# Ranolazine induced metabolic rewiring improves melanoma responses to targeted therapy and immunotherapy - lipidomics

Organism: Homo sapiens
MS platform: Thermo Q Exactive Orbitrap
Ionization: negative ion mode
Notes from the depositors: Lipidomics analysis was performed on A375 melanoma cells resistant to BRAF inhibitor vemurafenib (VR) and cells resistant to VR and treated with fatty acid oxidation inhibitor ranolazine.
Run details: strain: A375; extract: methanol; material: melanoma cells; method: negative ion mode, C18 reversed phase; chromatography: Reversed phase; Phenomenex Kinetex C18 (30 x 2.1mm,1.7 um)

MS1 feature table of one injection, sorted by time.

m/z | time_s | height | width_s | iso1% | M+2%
847.5832 | 246 | 2.6e4 | 4 | - | -
256.2003 | 246 | 2.6e4 | 9 | - | -
265.1562 | 246 | 2.9e4 | 10 | - | -
137.0711 | 247 | 1.1e5 | 20 | - | -
269.1513 | 247 | 9.1e4 | 20 | - | -
150.0665 | 247 | 7.6e4 | 19 | - | -
207.1138 | 247 | 4.1e4 | 17 | - | -
155.0818 | 247 | 3.7e4 | 12 | - | -
153.0550 | 247 | 2.5e4 | 15 | - | -
224.1406 | 247 | 2.4e4 | 2 | - | -
181.0978 | 247 | 6.2e4 | 19 | - | -
139.0868 | 247 | 4.7e4 | 19 | - | -
163.0870 | 247 | 4.6e4 | 20 | - | -
197.0929 | 247 | 3.6e4 | 15 | - | -
393.2143 | 247 | 2.6e4 | 2 | - | -
391.3171 | 247 | 2.6e4 | 3 | - | -
461.2043 | 247 | 2.3e4 | 4 | - | -
164.0823 | 248 | 4.7e4 | 19 | - | -
208.0978 | 248 | 3.0e4 | 15 | - | -
319.1404 | 248 | 2.7e4 | 11 | - | -
193.0979 | 248 | 3.7e4 | 15 | - | -
261.0984 | 248 | 2.8e4 | 4 | - | -
353.2706 | 248 | 2.6e4 | 13 | - | -
297.2076 | 248 | 2.5e4 | 5 | - | -
421.2101 | 249 | 3.0e4 | 6 | - | -
766.5418 | 249 | 2.9e4 | 3 | - | -
240.1246 | 249 | 2.4e4 | 5 | - | -
451.2568 | 249 | 2.5e4 | 3 | - | -
290.9695 | 249 | 2.5e4 | 7 | - | -
371.2449 | 249 | 2.5e4 | 6 | - | -
204.9730 | 250 | 2.4e4 | 5 | - | -
507.2822 | 250 | 2.7e4 | 8 | - | -
181.0866 | 250 | 2.5e4 | 8 | - | -
196.0977 | 251 | 3.0e4 | 13 | - | -
192.1027 | 251 | 2.8e4 | 12 | - | -
369.2288 | 251 | 2.3e4 | 4 | - | -
236.1409 | 251 | 2.3e4 | 4 | - | -
529.3023 | 251 | 2.6e4 | 6 | - | -
274.1385 | 251 | 2.4e4 | 11 | - | -
198.0770 | 252 | 2.6e4 | 13 | - | -
202.1083 | 252 | 2.3e4 | 4 | - | -
537.4902 | 252 | 2.7e4 | 2 | - | -
365.2667 | 252 | 2.2e4 | 2 | - | -
327.1094 | 253 | 2.6e4 | 7 | - | -
487.2184 | 253 | 2.5e4 | 3 | - | -
330.1652 | 253 | 2.2e4 | 4 | - | -
213.1244 | 253 | 3.1e4 | 9 | - | -
227.1402 | 253 | 3.0e4 | 12 | - | -
268.1562 | 253 | 2.7e4 | 10 | - | -
375.2397 | 253 | 2.6e4 | 3 | - | -
397.2968 | 253 | 2.5e4 | 4 | - | -
226.1450 | 253 | 7.6e4 | 20 | - | -
180.1026 | 253 | 5.5e4 | 20 | - | -
138.0552 | 253 | 3.5e4 | 19 | - | -
214.1084 | 253 | 3.4e4 | 16 | - | -
189.1129 | 253 | 2.9e4 | 11 | - | -
341.2088 | 253 | 2.8e4 | 8 | - | -
174.1130 | 253 | 2.7e4 | 4 | - | -
256.1560 | 253 | 2.4e4 | 5 | - | -
212.0928 | 253 | 2.4e4 | 5 | - | -
240.1608 | 253 | 2.4e4 | 2 | - | -
148.0760 | 254 | 1.4e5 | 20 | - | -
286.1668 | 254 | 9.5e4 | 19 | - | -
407.2664 | 254 | 6.2e4 | 65 | - | -
143.0341 | 254 | 3.8e4 | 59 | - | -
172.0974 | 254 | 5.0e4 | 21 | - | -
134.0602 | 254 | 2.5e4 | 6 | - | -
411.3126 | 254 | 2.4e4 | 4 | - | -
156.1023 | 255 | 3.2e4 | 13 | - | -
159.1020 | 255 | 3.1e4 | 19 | - | -
593.3741 | 255 | 2.7e4 | 14 | - | -
221.0670 | 255 | 2.7e4 | 9 | - | -
353.1616 | 255 | 3.2e4 | 20 | - | -
495.4431 | 255 | 3.0e4 | 10 | - | -
277.0674 | 255 | 2.8e4 | 19 | - | -
204.9730 | 255 | 2.7e4 | 4 | - | -
156.0659 | 255 | 2.7e4 | 14 | - | -
229.1811 | 256 | 2.4e4 | 5 | - | -
537.4898 | 258 | 2.6e4 | 3 | - | -
191.1074 | 258 | 2.6e4 | 3 | - | -
375.2397 | 258 | 2.4e4 | 3 | - | -
509.3627 | 258 | 3.9e4 | 36 | - | -
391.3167 | 258 | 2.8e4 | 14 | - | -
218.8764 | 258 | 2.7e4 | 8 | - | -
633.6204 | 258 | 2.6e4 | 8 | - | -
318.1646 | 258 | 2.2e4 | 2 | - | -
789.5520 | 259 | 3.8e4 | 5 | - | -
161.9129 | 259 | 5.4e4 | 58 | - | -
136.8907 | 259 | 4.5e4 | 10 | - | -
189.8611 | 259 | 3.0e4 | 8 | - | -
499.2557 | 259 | 2.9e4 | 10 | - | -
160.9731 | 259 | 4.2e4 | 21 | - | -
216.0957 | 259 | 2.7e4 | 4 | - | -
1403.9981 | 260 | 6.3e4 | 2 | 73 | -
491.2877 | 260 | 4.0e4 | 60 | - | -
441.2866 | 260 | 2.7e4 | 5 | - | -
766.5422 | 260 | 7.8e4 | 5 | 51 | -
1430.0139 | 260 | 4.8e4 | 2 | 89 | -
700.5300 | 260 | 4.6e4 | 5 | - | -
820.5616 | 260 | 4.4e4 | 3 | - | -
873.7080 | 260 | 3.1e4 | 2 | - | -
744.5565 | 261 | 1.7e5 | 4 | 45 | -
742.5410 | 261 | 1.6e5 | 4 | 48 | -
885.5518 | 261 | 1.6e5 | 5 | 57 | -
846.6235 | 261 | 1.4e5 | 3 | 54 | -
748.5296 | 261 | 1.4e5 | 5 | 51 | -
792.5812 | 261 | 1.3e5 | 4 | 38 | -
750.5453 | 261 | 1.3e5 | 3 | 53 | -
816.5786 | 261 | 1.2e5 | 4 | 51 | -
790.5667 | 261 | 1.0e5 | 5 | 45 | -
795.5517 | 261 | 9.6e4 | 4 | 48 | -
788.5488 | 261 | 8.5e4 | 5 | - | -
774.5454 | 261 | 8.1e4 | 4 | 65 | -
776.5591 | 261 | 8.1e4 | 4 | 46 | -
722.5144 | 261 | 8.0e4 | 3 | - | -
761.5847 | 261 | 7.8e4 | 4 | 51 | -
847.5833 | 261 | 7.8e4 | 5 | 47 | -
716.5253 | 261 | 7.4e4 | 4 | - | -
156.9803 | 261 | 7.2e4 | 12 | - | -
746.5148 | 261 | 6.7e4 | 4 | - | -
747.5190 | 261 | 6.2e4 | 4 | - | -
804.6129 | 261 | 6.2e4 | 4 | - | -
842.5941 | 261 | 6.1e4 | 4 | - | -
871.6927 | 261 | 5.9e4 | 3 | - | -
804.5783 | 261 | 5.4e4 | 4 | 79 | -
832.6093 | 261 | 5.1e4 | 3 | - | -
819.5531 | 261 | 5.1e4 | 5 | - | -
778.5725 | 261 | 4.9e4 | 2 | - | -
159.9781 | 261 | 4.3e4 | 12 | - | -
849.5990 | 261 | 4.1e4 | 5 | 82 | -
830.5939 | 261 | 4.1e4 | 3 | - | -
339.1457 | 261 | 3.9e4 | 62 | - | -
764.5223 | 261 | 3.8e4 | 3 | - | -
764.5570 | 261 | 3.8e4 | 4 | - | -
390.2952 | 261 | 3.4e4 | 4 | - | -
411.2032 | 261 | 3.4e4 | 27 | - | -
267.2336 | 261 | 2.9e4 | 16 | - | -
728.5612 | 261 | 2.9e4 | 2 | - | -
807.5915 | 261 | 2.9e4 | 3 | - | -
239.2019 | 261 | 2.8e4 | 3 | - | -
469.2445 | 261 | 2.5e4 | 5 | - | -
794.5468 | 261 | 9.3e4 | 5 | - | -
418.3264 | 261 | 6.3e4 | 6 | - | -
793.5342 | 261 | 4.1e4 | 4 | - | -
363.1672 | 261 | 2.6e4 | 16 | - | -
435.2611 | 262 | 3.5e4 | 32 | - | -
243.9533 | 262 | 3.4e4 | 11 | - | -
160.8412 | 262 | 3.3e4 | 14 | - | -
425.3646 | 262 | 3.3e4 | 31 | - | -
281.1252 | 262 | 3.0e4 | 20 | - | -
425.2916 | 262 | 2.9e4 | 7 | - | -
201.8018 | 262 | 2.7e4 | 6 | - | -
371.2809 | 262 | 2.6e4 | 5 | - | -
492.1277 | 262 | 2.5e4 | 2 | - | -
287.1507 | 263 | 7.3e4 | 69 | - | -
433.2090 | 263 | 6.0e4 | 70 | - | -
467.2873 | 263 | 5.5e4 | 63 | - | -
507.2821 | 263 | 3.5e4 | 22 | - | -
401.2552 | 263 | 3.3e4 | 55 | - | -
451.2565 | 263 | 3.2e4 | 24 | - | -
490.1308 | 263 | 3.1e4 | 5 | - | -
353.2704 | 263 | 3.0e4 | 20 | - | -
162.8383 | 263 | 2.9e4 | 5 | - | -
330.1648 | 263 | 2.8e4 | 4 | - | -
535.3133 | 263 | 2.8e4 | 21 | - | -
215.0561 | 263 | 2.5e4 | 14 | - | -
373.1875 | 263 | 1.3e5 | 121 | - | -
339.2008 | 263 | 1.2e5 | 63 | - | -
331.1769 | 263 | 1.0e5 | 114 | - | -
493.2670 | 263 | 4.3e4 | 60 | - | -
383.1723 | 263 | 4.2e4 | 60 | - | -
503.2876 | 263 | 4.1e4 | 60 | - | -
515.2502 | 263 | 3.9e4 | 24 | - | -
329.1977 | 263 | 3.9e4 | 61 | - | -
369.2654 | 263 | 3.8e4 | 55 | - | -
319.1770 | 263 | 3.6e4 | 61 | - | -
365.2667 | 263 | 3.3e4 | 31 | - | -
415.1615 | 263 | 3.1e4 | 26 | - | -
397.2601 | 263 | 2.7e4 | 23 | - | -
218.8764 | 263 | 2.7e4 | 13 | - | -
255.2192 | 263 | 2.1e4 | 5 | - | -
257.1034 | 263 | 1.3e5 | 101 | - | -
401.1826 | 263 | 7.9e4 | 71 | - | -
305.1614 | 263 | 5.1e4 | 64 | - | -
293.1799 | 263 | 4.5e4 | 60 | - | -
297.1715 | 263 | 4.1e4 | 62 | - | -
290.9694 | 263 | 3.2e4 | 28 | - | -
194.0490 | 263 | 3.2e4 | 22 | - | -
450.1986 | 263 | 3.1e4 | 23 | - | -
256.2003 | 263 | 3.0e4 | 10 | - | -
163.8396 | 263 | 2.8e4 | 22 | - | -
377.1829 | 263 | 2.7e4 | 13 | - | -
295.1555 | 263 | 2.6e4 | 2 | - | -
358.1965 | 263 | 2.6e4 | 5 | - | -
343.2495 | 263 | 2.3e4 | 3 | - | -
193.0866 | 263 | 2.3e4 | 4 | - | -
431.2659 | 263 | 2.2e4 | 3 | - | -
297.1350 | 264 | 6.5e4 | 68 | - | -
475.2558 | 264 | 6.4e4 | 74 | - | -
361.1878 | 264 | 6.0e4 | 67 | - | -
291.1456 | 264 | 5.6e4 | 65 | - | -
519.2817 | 264 | 3.9e4 | 50 | - | -
319.1403 | 264 | 3.6e4 | 29 | - | -
391.3060 | 264 | 3.1e4 | 14 | - | -
513.2699 | 264 | 3.1e4 | 10 | - | -
552.2670 | 264 | 2.8e4 | 23 | - | -
531.3185 | 264 | 2.6e4 | 6 | - | -
573.2928 | 264 | 2.6e4 | 4 | - | -
269.1401 | 265 | 5.8e4 | 68 | - | -
397.1876 | 265 | 3.8e4 | 61 | - | -
242.1116 | 265 | 2.8e4 | 27 | - | -
335.1720 | 265 | 2.7e4 | 3 | - | -
492.2091 | 265 | 2.7e4 | 3 | - | -
316.1490 | 265 | 2.5e4 | 4 | - | -
341.1248 | 265 | 4.0e4 | 60 | - | -
347.1719 | 265 | 7.8e4 | 70 | - | -
487.2557 | 265 | 6.2e4 | 69 | - | -
359.2084 | 265 | 6.1e4 | 71 | - | -
355.2497 | 265 | 3.5e4 | 28 | - | -
417.1925 | 265 | 3.4e4 | 28 | - | -
495.4430 | 265 | 3.2e4 | 23 | - | -
465.2365 | 265 | 2.9e4 | 2 | - | -
499.2922 | 265 | 2.7e4 | 8 | - | -
427.2707 | 265 | 2.7e4 | 5 | - | -
475.2923 | 266 | 3.1e4 | 29 | - | -
419.2663 | 266 | 2.8e4 | 22 | - | -
337.1876 | 266 | 2.3e4 | 3 | - | -
413.2918 | 266 | 2.6e4 | 8 | - | -
587.3065 | 266 | 2.5e4 | 6 | - | -
561.2918 | 266 | 2.5e4 | 10 | - | -
203.0923 | 266 | 2.3e4 | 6 | - | -
551.3082 | 266 | 2.2e4 | 5 | - | -
329.1613 | 267 | 1.6e5 | 82 | - | -
443.2294 | 267 | 6.0e4 | 68 | - | -
526.2530 | 267 | 4.7e4 | 60 | - | -
437.2408 | 267 | 4.5e4 | 59 | - | -
443.1934 | 267 | 4.4e4 | 61 | - | -
361.2242 | 267 | 4.2e4 | 64 | - | -
355.1407 | 267 | 3.8e4 | 61 | - | -
274.1384 | 267 | 3.5e4 | 15 | - | -
269.1511 | 267 | 3.3e4 | 7 | - | -
411.3124 | 267 | 3.1e4 | 20 | - | -
216.0956 | 267 | 2.9e4 | 25 | - | -
369.2289 | 267 | 2.9e4 | 3 | - | -
441.2864 | 267 | 2.9e4 | 20 | - | -
256.2002 | 267 | 2.9e4 | 19 | - | -
246.1067 | 267 | 2.5e4 | 5 | - | -
169.0976 | 267 | 2.5e4 | 5 | - | -
271.1193 | 267 | 1.6e5 | 106 | 15 | -
288.0313 | 267 | 8.3e4 | 57 | - | -
285.1349 | 267 | 8.3e4 | 109 | - | -
387.1672 | 267 | 7.4e4 | 73 | - | -
405.2140 | 267 | 5.7e4 | 65 | - | -
471.2240 | 267 | 4.4e4 | 60 | - | -
457.2817 | 267 | 3.9e4 | 35 | - | -
501.2350 | 267 | 3.9e4 | 52 | - | -
297.0987 | 267 | 3.3e4 | 55 | - | -
393.2142 | 267 | 3.2e4 | 31 | - | -
441.3229 | 267 | 3.1e4 | 13 | - | -
315.2182 | 267 | 2.8e4 | 5 | - | -
367.2496 | 267 | 2.6e4 | 6 | - | -
495.2822 | 267 | 2.5e4 | 2 | - | -
340.2945 | 267 | 2.5e4 | 5 | - | -
579.5369 | 267 | 2.4e4 | 8 | - | -
367.1771 | 267 | 2.4e4 | 5 | - | -
243.0877 | 268 | 7.3e4 | 68 | - | -
299.1143 | 268 | 6.6e4 | 69 | - | -
207.1389 | 268 | 4.2e4 | 67 | - | -
353.1994 | 268 | 4.1e4 | 62 | - | -
233.1032 | 268 | 4.1e4 | 62 | - | -
204.9729 | 268 | 3.1e4 | 23 | - | -
559.3134 | 268 | 2.9e4 | 14 | - | -
575.3087 | 268 | 2.7e4 | 15 | - | -
239.2019 | 268 | 2.6e4 | 15 | - | -
299.1505 | 268 | 1.4e5 | 123 | - | -
285.0987 | 268 | 5.9e4 | 65 | - | -
183.0366 | 268 | 5.6e4 | 23 | - | -
311.2599 | 268 | 4.4e4 | 65 | - | -
363.2036 | 268 | 4.4e4 | 62 | - | -
339.1828 | 268 | 4.2e4 | 63 | - | -
385.1517 | 268 | 3.6e4 | 39 | - | -
253.1452 | 268 | 3.6e4 | 57 | - | -
353.1615 | 268 | 3.6e4 | 26 | - | -
311.1145 | 268 | 3.1e4 | 38 | - | -
545.2593 | 268 | 2.9e4 | 23 | - | -
250.1452 | 268 | 2.9e4 | 20 | - | -
193.0866 | 268 | 2.5e4 | 4 | - | -
295.1191 | 268 | 2.3e4 | 6 | - | -
158.0815 | 268 | 2.3e4 | 3 | - | -
443.2657 | 268 | 4.0e4 | 49 | - | -
499.2555 | 268 | 3.3e4 | 23 | - | -
496.2412 | 268 | 2.8e4 | 6 | - | -
547.3132 | 268 | 2.7e4 | 16 | - | -
199.8047 | 269 | 1.4e5 | 25 | - | -
477.2504 | 269 | 9.8e4 | 63 | - | -
391.1987 | 269 | 7.0e4 | 66 | - | -
232.9755 | 269 | 6.6e4 | 17 | - | -
503.2508 | 269 | 5.0e4 | 60 | - | -
505.2668 | 269 | 4.5e4 | 56 | - | -
385.2605 | 269 | 4.1e4 | 55 | - | -
405.1782 | 269 | 3.6e4 | 34 | - | -
633.6203 | 269 | 3.2e4 | 14 | - | -
529.3022 | 269 | 3.1e4 | 25 | - | -
233.1548 | 269 | 3.0e4 | 18 | - | -
431.2658 | 269 | 2.9e4 | 7 | - | -
295.1557 | 269 | 2.5e4 | 5 | - | -
509.4220 | 269 | 2.5e4 | 5 | - | -
287.1871 | 269 | 4.8e4 | 65 | - | -
529.2646 | 269 | 3.7e4 | 40 | - | -
494.2252 | 269 | 3.3e4 | 26 | - | -
318.1644 | 269 | 3.3e4 | 24 | - | -
425.2916 | 269 | 2.8e4 | 6 | - | -
374.1914 | 270 | 2.9e4 | 20 | - | -
273.1712 | 270 | 2.6e4 | 8 | - | -
239.0922 | 270 | 5.6e4 | 68 | - | -
226.1449 | 270 | 2.8e4 | 7 | - | -
549.2933 | 270 | 2.6e4 | 10 | - | -
323.1508 | 270 | 2.3e4 | 3 | - | -
321.1561 | 271 | 4.2e4 | 60 | - | -
515.2869 | 271 | 3.6e4 | 56 | - | -
330.1648 | 271 | 2.9e4 | 19 | - | -
397.2966 | 271 | 2.6e4 | 11 | - | -
431.1935 | 271 | 5.8e4 | 65 | - | -
355.2862 | 271 | 4.6e4 | 65 | - | -
435.2247 | 271 | 3.7e4 | 60 | - | -
429.1770 | 271 | 3.6e4 | 37 | - | -
508.2405 | 271 | 2.8e4 | 21 | - | -
469.2807 | 271 | 2.5e4 | 3 | - | -
315.1457 | 271 | 1.4e5 | 102 | - | -
345.1562 | 271 | 1.3e5 | 98 | - | -
525.2509 | 271 | 9.6e4 | 62 | - | -
343.1407 | 271 | 7.5e4 | 67 | - | -
447.2248 | 271 | 6.5e4 | 72 | - | -
292.0621 | 271 | 6.3e4 | 25 | - | -
285.1714 | 271 | 6.2e4 | 74 | - | -
292.0258 | 271 | 5.9e4 | 21 | - | -
389.2192 | 271 | 5.6e4 | 65 | - | -
449.2408 | 271 | 5.3e4 | 61 | - | -
517.3028 | 271 | 3.9e4 | 60 | - | -
399.1668 | 271 | 3.8e4 | 61 | - | -
487.2186 | 271 | 3.6e4 | 29 | - | -
547.2767 | 271 | 3.2e4 | 15 | - | -
478.2535 | 271 | 3.2e4 | 11 | - | -
461.2043 | 271 | 3.1e4 | 23 | - | -
495.2817 | 271 | 2.8e4 | 8 | - | -
573.2923 | 271 | 2.8e4 | 13 | - | -
511.2760 | 271 | 2.8e4 | 8 | - | -
299.0776 | 271 | 2.7e4 | 10 | - | -
531.2442 | 271 | 2.6e4 | 8 | - | -
371.2809 | 271 | 2.6e4 | 2 | - | -
201.8018 | 271 | 2.5e4 | 5 | - | -
471.2969 | 271 | 2.4e4 | 5 | - | -
272.1228 | 271 | 2.4e4 | 2 | - | -
395.3174 | 271 | 2.2e4 | 2 | - | -
535.2774 | 272 | 2.6e4 | 3 | - | -
522.2202 | 272 | 2.6e4 | 5 | - | -
412.1611 | 272 | 2.2e4 | 4 | - | -
570.2779 | 272 | 2.2e4 | 4 | - | -
538.2510 | 272 | 2.1e4 | 3 | - | -
312.1729 | 272 | 4.6e4 | 60 | - | -
383.2449 | 272 | 3.7e4 | 57 | - | -
499.2922 | 273 | 3.1e4 | 3 | - | -
559.2761 | 273 | 2.9e4 | 16 | - | -
411.2395 | 273 | 2.7e4 | 7 | - | -
358.1964 | 273 | 2.5e4 | 3 | - | -
325.1668 | 273 | 4.8e4 | 65 | - | -
475.2198 | 273 | 3.9e4 | 53 | - | -
455.2657 | 273 | 3.4e4 | 27 | - | -
421.2458 | 273 | 2.7e4 | 24 | - | -
388.2073 | 273 | 2.7e4 | 8 | - | -
255.0879 | 273 | 7.7e4 | 68 | - | -
269.1038 | 273 | 5.4e4 | 64 | - | -
385.2241 | 273 | 4.7e4 | 63 | - | -
453.2350 | 273 | 3.6e4 | 29 | - | -
274.1383 | 273 | 3.1e4 | 14 | - | -
375.2396 | 273 | 2.5e4 | 12 | - | -
347.1356 | 273 | 2.4e4 | 3 | - | -
317.1611 | 274 | 1.7e5 | 107 | - | -
489.2348 | 274 | 4.3e4 | 62 | - | -
229.1810 | 274 | 3.3e4 | 23 | - | -
545.2969 | 274 | 3.3e4 | 29 | - | -
241.0718 | 274 | 3.2e4 | 25 | - | -
177.0916 | 274 | 3.0e4 | 39 | - | -
191.1074 | 274 | 2.9e4 | 10 | - | -
496.2410 | 274 | 2.9e4 | 7 | - | -
295.1556 | 274 | 2.4e4 | 5 | - | -
407.2297 | 274 | 2.3e4 | 4 | - | -
288.9955 | 274 | 2.3e4 | 5 | - | -
413.1570 | 274 | 2.3e4 | 2 | - | -
333.1563 | 274 | 1.0e5 | 92 | - | -
459.2243 | 274 | 6.2e4 | 68 | - | -
329.1251 | 274 | 5.1e4 | 65 | - | -
407.1943 | 274 | 3.5e4 | 52 | - | -
383.3176 | 274 | 3.5e4 | 53 | - | -
463.2564 | 274 | 3.3e4 | 41 | - | -
371.2446 | 274 | 3.3e4 | 30 | - | -
455.2291 | 274 | 3.1e4 | 31 | - | -
492.2095 | 274 | 2.7e4 | 6 | - | -
466.1940 | 274 | 2.6e4 | 9 | - | -
427.2703 | 274 | 2.6e4 | 4 | - | -
